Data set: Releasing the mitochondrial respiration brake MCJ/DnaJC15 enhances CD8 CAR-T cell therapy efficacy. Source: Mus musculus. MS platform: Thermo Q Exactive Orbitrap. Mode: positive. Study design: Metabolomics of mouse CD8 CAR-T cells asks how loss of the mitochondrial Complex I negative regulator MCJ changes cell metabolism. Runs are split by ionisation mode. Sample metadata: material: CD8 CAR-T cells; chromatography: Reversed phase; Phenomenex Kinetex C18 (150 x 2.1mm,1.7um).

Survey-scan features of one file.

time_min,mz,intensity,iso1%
1.43,110.522,1.2e5,-
1.44,139.982,7.0e4,-
1.45,83.536,1.2e5,-
1.45,83.038,1.0e5,-
1.47,102.034,1.1e6,-
1.48,79.018,6.4e5,-
1.48,158.006,7.1e4,-
1.51,88.023,5.9e4,-
1.51,110.522,9.0e4,-
1.52,83.517,5.2e4,-
1.52,70.013,7.8e5,-
1.54,74.032,7.0e4,-
1.55,219.134,5.5e4,-
1.60,83.039,5.1e4,-
1.61,100.076,2.8e5,-
1.63,236.939,1.4e5,-
1.63,110.522,5.3e4,-
1.64,234.079,5.8e5,10
1.64,187.960,4.6e4,-
1.64,143.034,4.3e4,-
1.66,254.949,5.7e4,-
1.68,176.972,3.3e5,-
1.68,111.020,1.1e6,-
1.68,204.967,7.4e4,-
1.68,299.258,5.1e4,-
1.69,110.522,5.9e4,-
1.69,212.149,4.8e4,-
1.69,195.123,1.2e6,8
1.69,186.956,1.0e6,-
1.69,240.181,2.4e5,9
1.69,194.118,2.1e5,-
1.69,149.956,9.0e4,-
1.69,303.884,7.7e4,-
1.69,184.961,6.5e4,-
1.70,210.112,7.1e4,-
1.70,231.084,5.2e4,-
1.71,549.078,6.5e5,43
1.71,220.118,4.6e5,9
1.71,203.139,1.1e5,-
1.71,242.100,6.3e4,-
1.71,312.132,4.0e5,48
1.71,206.139,1.2e5,-
1.71,173.078,7.0e4,-
1.71,228.121,6.2e4,-
1.71,384.115,5.4e4,-
1.71,189.123,4.5e4,-
1.72,200.603,2.1e5,23
1.72,436.139,1.0e5,-
1.72,280.157,8.7e4,36
1.72,187.094,7.0e4,-
1.72,233.150,6.2e4,-
1.72,396.544,2.5e5,28
1.73,243.183,1.7e5,-
1.73,325.089,8.0e4,-
1.73,247.129,1.7e5,-
1.73,181.072,6.3e4,-
1.73,219.174,6.2e4,-
1.73,286.176,5.1e4,-
1.74,90.507,9.1e5,-
1.74,182.155,4.7e5,-
1.74,204.114,1.1e5,-
1.74,446.552,7.7e4,-
1.74,363.304,7.7e4,-
1.74,439.676,5.6e4,-
1.74,288.824,5.6e4,-
1.74,175.111,5.5e4,-
1.74,679.068,5.4e4,-
1.74,710.364,1.2e6,-
1.74,621.319,9.6e5,-
1.74,621.444,8.4e5,-
1.74,709.649,7.6e5,40
1.74,621.570,7.4e5,-
1.74,417.549,6.8e5,28
1.74,710.508,6.3e5,-
1.74,621.194,6.0e5,67
1.74,827.756,5.9e5,73
1.74,712.363,3.2e5,-
1.74,712.220,2.8e5,-
1.74,712.077,2.8e5,-
1.74,621.068,2.7e5,-
1.74,830.756,2.4e5,-
1.74,712.507,2.1e5,-
1.74,621.820,2.0e5,-
1.74,830.589,1.8e5,135
1.74,232.154,1.8e5,-
1.74,78.882,1.3e5,-
1.74,831.090,1.3e5,-
1.74,78.898,1.2e5,-
1.74,623.319,1.2e5,-
1.74,712.650,1.1e5,-
1.74,92.011,9.5e4,-
1.74,78.866,9.3e4,-
1.74,78.914,9.0e4,-
1.74,623.193,8.9e4,47
1.74,92.029,8.8e4,-
1.74,621.945,7.8e4,-
1.74,92.048,7.0e4,-
1.74,830.422,6.3e4,-
1.74,78.930,5.6e4,-
1.74,623.569,5.5e4,-
1.74,717.925,5.3e4,-
1.74,717.637,5.2e4,-
1.74,794.413,4.6e4,-
1.74,823.262,4.6e4,-
1.75,706.227,2.8e5,-
1.75,706.084,2.7e5,-
1.75,705.940,2.0e5,-
1.75,706.370,1.8e5,-
1.75,617.948,1.5e5,-
1.75,823.596,1.4e5,88
1.75,823.429,1.4e5,122
1.75,618.074,1.1e5,-
1.75,618.199,1.1e5,-
1.75,706.513,1.1e5,-
1.75,128.055,8.0e4,-
1.75,623.444,7.5e4,-
1.75,712.793,7.4e4,-
1.75,705.797,7.2e4,-
1.75,299.126,5.1e4,-
1.75,201.073,3.3e5,-
1.75,429.234,1.7e5,-
1.75,135.102,1.6e5,-
1.75,219.054,1.5e5,-
1.75,152.128,1.1e5,-
1.75,116.547,9.9e4,-
1.75,221.577,7.4e4,-
1.75,181.097,6.8e4,-
1.75,107.541,6.5e4,-
1.75,298.097,5.5e4,-
1.75,211.122,4.5e5,-
1.75,256.175,4.5e5,-
1.75,284.207,4.4e5,-
1.75,117.091,1.5e5,-
1.75,421.237,1.5e5,-
1.75,229.155,1.3e5,-
1.75,102.128,8.0e4,-
1.75,163.087,6.8e4,-
1.75,146.118,6.3e4,-
1.75,442.147,6.1e4,-
1.75,382.161,5.5e4,-
1.75,262.119,5.0e4,-
1.75,708.368,4.8e4,-
1.76,248.095,4.6e5,-
1.76,562.500,2.1e5,-
1.76,275.110,2.0e5,-
1.76,84.045,1.9e5,-
1.76,187.094,1.7e5,-
1.76,110.522,1.2e5,-
1.76,165.112,1.1e5,-
1.76,253.128,9.0e4,-
1.76,393.223,8.5e4,-
1.76,364.187,6.4e4,-
1.76,506.282,5.9e4,-
1.76,481.226,5.6e4,-
1.76,231.170,4.2e5,-
1.76,468.750,2.1e5,43
1.76,562.299,2.0e5,-
1.76,261.144,1.7e5,-
1.76,468.583,1.6e5,102
1.76,231.120,1.6e5,-
1.76,562.099,1.6e5,-
1.76,258.113,1.2e5,-
1.76,281.113,1.0e5,-
1.76,178.134,9.4e4,-
1.76,562.700,8.9e4,-
1.76,203.091,8.2e4,-
1.76,227.983,6.8e4,-
1.76,229.105,6.4e4,-
1.76,316.169,5.4e4,-
1.77,300.202,6.8e5,13
1.77,283.175,5.3e5,-
1.77,305.157,3.7e5,-
1.77,262.201,3.5e5,-
1.77,320.207,1.7e5,-
1.77,328.233,1.3e5,-
1.77,426.218,1.1e5,-
1.77,229.137,9.7e4,-
1.77,370.487,9.0e4,75
1.77,525.252,7.5e4,-
1.77,306.228,7.3e4,-
1.77,229.118,6.3e4,-
1.77,435.252,5.3e4,-
1.77,243.084,4.9e4,-
1.77,275.142,7.7e5,10
1.77,218.130,1.6e5,-
1.77,314.181,1.3e5,-
1.77,319.136,9.7e4,-
1.77,158.096,8.4e4,-
1.77,569.278,8.1e4,-
1.77,227.089,6.3e4,-
1.77,216.138,6.3e4,-
1.77,260.095,5.8e4,-
1.77,297.154,5.7e4,-
1.77,180.102,4.5e4,-
1.78,201.110,9.4e5,7
1.78,344.228,7.3e5,16
1.78,327.201,2.8e5,-
1.78,349.183,2.2e5,-
1.78,251.049,2.2e5,-
1.78,200.089,2.2e5,-
1.78,183.099,1.2e5,-
1.78,224.186,1.1e5,-
1.78,274.111,8.0e4,-
1.78,613.305,7.4e4,-
1.78,211.094,6.0e4,-
1.78,99.081,4.5e4,-
1.78,388.254,7.1e5,13
1.78,135.102,2.8e5,-
1.78,304.212,2.2e5,-
1.78,179.128,2.0e5,-
1.78,225.110,1.9e5,-
1.78,246.206,1.8e5,-
1.78,358.207,1.3e5,-
1.78,457.181,1.2e5,-
1.78,246.170,9.9e4,-
1.78,143.107,5.3e4,-
1.78,225.138,5.0e4,-
1.78,289.176,4.9e4,-
1.79,334.223,6.9e5,17
1.79,544.537,3.0e5,-
1.79,544.287,2.4e5,61
1.79,209.138,2.1e5,-
1.79,245.100,2.0e5,-
1.79,371.228,1.4e5,-
1.79,245.186,1.4e5,-
1.79,714.560,1.4e5,-
1.79,393.209,1.3e5,-
1.79,402.233,9.2e4,-
1.79,545.039,8.0e4,-
1.79,931.406,7.1e4,-
1.79,215.089,6.5e4,-
1.79,432.280,4.3e5,-
1.79,353.117,4.1e5,-
1.79,138.055,2.6e5,-
1.79,156.102,2.1e5,-
1.79,415.254,1.2e5,-
1.79,437.236,9.4e4,-
1.79,381.100,3.0e5,-
1.79,196.094,2.7e5,-
1.79,476.307,2.6e5,-
1.79,423.499,2.0e5,53
1.79,174.112,2.0e5,-
1.79,465.260,1.6e5,-
1.79,847.795,1.2e5,-
1.79,160.133,1.0e5,-
1.79,399.740,1.0e5,-
1.79,779.519,1.0e5,-
1.79,648.344,9.1e4,116
1.79,779.610,8.0e4,-
1.79,459.280,6.8e4,-
1.79,857.368,6.2e4,-
1.80,318.228,1.0e6,15
1.80,288.069,8.3e5,24
1.80,790.076,4.0e5,37
1.80,846.223,3.9e5,62
1.80,279.170,2.2e5,-
1.80,846.151,2.1e5,-
1.80,112.519,2.1e5,-
1.80,348.238,2.0e5,-
1.80,520.333,1.9e5,-
1.80,740.884,1.8e5,-
1.80,911.856,1.5e5,-
1.80,797.416,1.5e5,-
1.80,245.136,1.5e5,-
1.80,336.238,1.4e5,-
1.80,648.511,1.3e5,-
1.80,564.359,1.2e5,-
1.80,357.088,1.2e5,-
1.80,697.362,1.1e5,72
1.80,911.933,1.0e5,-
1.80,182.115,9.8e4,-
1.80,223.154,9.5e4,-
1.80,160.043,7.9e4,-
1.80,83.777,6.8e4,-
1.80,714.726,6.7e4,-
1.80,446.260,6.6e4,-
1.80,697.067,6.0e4,-
1.80,139.075,4.9e4,-
1.80,114.092,6.8e5,-
1.80,846.438,6.4e5,27
1.80,911.317,6.2e5,-
1.80,911.394,5.6e5,17
1.80,911.548,5.2e5,50
1.80,911.471,5.1e5,36
1.80,846.581,5.1e5,37
1.80,846.653,4.8e5,45
1.80,790.009,4.7e5,35
1.80,911.625,4.6e5,56
1.80,846.366,4.4e5,37
1.80,911.702,3.8e5,74
1.80,789.876,3.1e5,119
1.80,847.509,3.1e5,-
1.80,912.856,2.6e5,-
1.80,789.808,2.0e5,204
1.80,913.086,1.5e5,-
1.80,847.723,1.4e5,-
1.80,847.866,1.3e5,-
1.80,846.080,1.3e5,-
1.80,912.932,1.3e5,72
1.80,257.100,1.3e5,-
1.80,697.244,1.1e5,-
1.80,913.241,1.1e5,-
1.80,100.011,1.0e5,-
1.80,929.983,1.0e5,97
1.80,289.162,9.6e4,-
1.80,99.014,9.0e4,-
1.80,202.144,7.7e4,-
1.80,259.115,7.5e4,-
1.80,108.518,7.4e4,-
1.80,648.844,7.3e4,-
1.80,929.816,6.0e4,164
1.81,846.295,5.6e5,27
1.81,241.204,3.3e5,31
1.81,791.208,2.7e5,-
1.81,740.696,2.4e5,-
1.81,195.993,2.4e5,-
1.81,740.571,2.3e5,-
1.81,740.947,1.5e5,-
1.81,100.014,1.4e5,-
1.81,913.009,1.4e5,-
1.81,789.742,1.3e5,-
1.81,848.722,1.2e5,-
1.81,791.410,1.2e5,-
1.81,90.008,9.8e4,-
1.81,154.967,9.8e4,-
1.81,260.186,9.0e4,-
1.81,141.091,8.5e4,-
1.81,573.205,7.3e4,-
1.81,793.404,7.3e4,-
1.81,193.143,6.2e5,-
1.81,911.240,3.4e5,-
1.81,911.779,3.1e5,92
1.81,790.276,2.6e5,56
1.81,791.142,1.9e5,44
1.81,790.342,1.6e5,73
1.81,914.010,1.6e5,45
1.81,847.939,1.4e5,65
1.81,180.100,1.1e5,-
1.81,797.559,1.0e5,-
1.81,116.524,1.0e5,-
1.81,112.517,9.9e4,-
1.81,791.476,8.8e4,-
1.81,239.175,8.4e4,-
1.81,362.254,8.3e4,-
1.81,189.148,7.6e4,-
1.82,846.509,5.3e5,-
1.82,789.942,4.1e5,-
1.82,332.243,3.1e5,-
1.82,238.201,2.2e5,-
1.82,740.758,2.1e5,-
1.82,223.094,1.6e5,-
1.82,117.091,1.5e5,-
1.82,98.014,1.4e5,-
1.82,290.142,1.4e5,-
1.82,227.089,1.3e5,-
1.82,171.138,1.2e5,-
1.82,797.272,1.2e5,-
1.82,446.296,1.1e5,-
1.82,187.096,9.6e4,-
1.82,911.086,9.3e4,-
1.82,158.118,8.9e4,-
1.82,402.270,8.1e4,-
1.82,849.578,7.2e4,-
1.82,155.070,5.6e4,-
1.82,211.131,5.2e4,-
1.82,188.128,9.0e5,11
1.82,213.110,5.2e5,-
1.82,911.163,3.1e5,-
1.82,180.066,2.8e5,-
1.82,846.794,2.1e5,71
1.82,149.023,1.6e5,-
1.82,459.257,1.3e5,-
1.82,846.868,1.2e5,-
1.82,126.972,1.2e5,-
1.82,697.126,1.1e5,-
1.82,191.128,8.9e4,-
1.82,159.084,7.4e4,-
1.82,272.131,7.0e4,-
1.82,233.186,5.9e4,-
1.82,253.105,4.9e4,-
1.83,100.510,1.0e6,-
1.83,363.238,3.1e5,30
1.83,372.119,2.1e5,-
1.83,269.172,1.5e5,-
1.83,490.322,1.5e5,-
1.83,258.131,1.3e5,-
1.83,140.996,1.3e5,-
1.83,90.008,1.3e5,-
1.83,153.091,1.2e5,-
1.83,534.349,1.2e5,-
1.83,913.698,1.1e5,-
1.83,167.999,9.9e4,-
1.83,515.170,9.9e4,-
1.83,99.014,9.5e4,-
1.83,68.993,8.9e4,-
1.83,239.125,8.7e4,-
1.83,123.040,8.6e4,-
1.83,149.988,6.6e4,-
1.83,178.086,6.3e4,-
1.83,85.042,5.6e4,-
